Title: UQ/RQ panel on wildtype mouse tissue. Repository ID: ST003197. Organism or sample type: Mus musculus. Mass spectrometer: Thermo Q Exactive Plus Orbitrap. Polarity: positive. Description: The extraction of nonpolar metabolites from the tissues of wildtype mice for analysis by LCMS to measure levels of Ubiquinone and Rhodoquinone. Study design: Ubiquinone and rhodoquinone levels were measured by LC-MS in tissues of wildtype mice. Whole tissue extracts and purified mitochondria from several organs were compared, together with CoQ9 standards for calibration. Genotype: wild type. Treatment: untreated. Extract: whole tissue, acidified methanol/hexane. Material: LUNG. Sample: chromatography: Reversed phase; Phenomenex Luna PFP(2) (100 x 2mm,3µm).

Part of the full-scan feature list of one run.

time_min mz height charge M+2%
4.58 706.638 3.4e4 1 -
4.58 677.466 2.4e4 - -
4.58 688.517 2.0e4 - -
4.58 745.636 2.0e4 - -
4.58 781.662 1.9e4 - -
4.59 600.577 2.7e4 - -
4.59 639.355 2.4e4 - -
4.59 650.618 2.0e4 - -
4.60 630.539 2.6e4 - -
4.60 694.641 1.9e4 - -
4.60 732.542 1.8e4 - -
4.61 798.694 3.7e4 - -
4.61 688.625 3.1e4 1 -
4.61 627.607 2.8e4 - -
4.61 799.669 2.5e4 - -
4.61 790.676 2.2e4 - -
4.61 823.704 1.6e4 - -
4.61 717.540 1.5e4 - -
4.61 655.494 1.5e4 - -
4.61 847.615 1.4e4 - -
4.61 738.657 1.3e4 - -
4.62 918.736 3.9e4 - -
4.62 642.511 3.0e4 - -
4.62 636.563 2.5e4 - -
4.62 621.976 2.0e4 - -
4.62 853.700 2.0e4 - -
4.62 667.547 1.9e4 - -
4.62 601.520 1.7e4 - -
4.62 632.479 1.3e4 - -
4.63 822.723 3.9e4 - -
4.63 800.620 3.0e4 - -
4.63 722.655 2.8e4 - -
4.63 727.627 2.5e4 - -
4.63 930.718 2.3e4 - -
4.63 754.643 1.8e4 - -
4.63 671.584 1.8e4 - -
4.63 797.662 1.8e4 - -
4.63 888.742 1.7e4 - -
4.63 620.537 1.4e4 - -
4.64 631.558 3.7e4 - -
4.64 816.660 3.0e4 - -
4.64 898.731 2.7e4 - -
4.64 844.675 2.7e4 - -
4.64 923.757 2.7e4 - -
4.64 880.772 2.5e4 - -
4.64 926.740 2.4e4 - -
4.64 928.717 2.4e4 - -
4.64 746.653 2.3e4 - -
4.64 859.709 2.2e4 - -
4.64 783.636 2.1e4 - -
4.64 705.513 1.9e4 - -
4.64 721.642 1.6e4 - -
4.64 789.513 1.5e4 - -
4.64 625.606 1.5e4 - -
4.64 689.509 1.5e4 1 -
4.65 841.687 3.6e4 - -
4.65 651.545 3.0e4 - -
4.65 904.738 1.9e4 - -
4.65 626.487 1.4e4 - -
4.65 646.606 1.3e4 - -
4.66 939.744 3.8e4 - -
4.66 796.542 3.5e4 - -
4.66 980.807 3.1e4 - -
4.66 953.726 2.4e4 - -
4.66 978.775 2.2e4 - -
4.66 804.688 2.1e4 - -
4.66 974.752 2.0e4 - -
4.66 625.482 2.0e4 - -
4.66 981.789 1.9e4 - -
4.67 967.640 3.5e4 - -
4.67 645.366 3.3e4 - -
4.67 905.634 3.2e4 - -
4.67 707.482 2.9e4 - -
4.67 767.522 2.8e4 - -
4.67 902.690 2.6e4 - -
4.67 662.451 2.5e4 - -
4.67 778.556 2.0e4 - -
4.67 712.534 1.9e4 - -
4.68 708.770 3.6e4 - -
4.68 882.671 3.6e4 - -
4.68 632.633 3.4e4 - -
4.68 639.338 3.2e4 1 -
4.68 605.410 3.2e4 - -
4.68 775.432 3.1e4 - -
4.68 811.351 2.8e4 - -
4.68 845.630 2.8e4 1 -
4.68 681.726 2.5e4 - -
4.68 993.664 2.4e4 - -
4.68 635.418 2.2e4 - -
4.68 694.487 2.1e4 - -
4.68 756.347 1.9e4 - -
4.68 852.382 1.7e4 - -
4.68 700.410 1.6e4 - -
4.68 746.532 1.5e4 - -
4.69 670.415 3.6e4 - -
4.69 905.625 3.5e4 - -
4.69 868.724 3.2e4 - -
4.69 702.622 2.6e4 - -
4.69 765.382 2.6e4 - -
4.69 929.721 2.5e4 - -
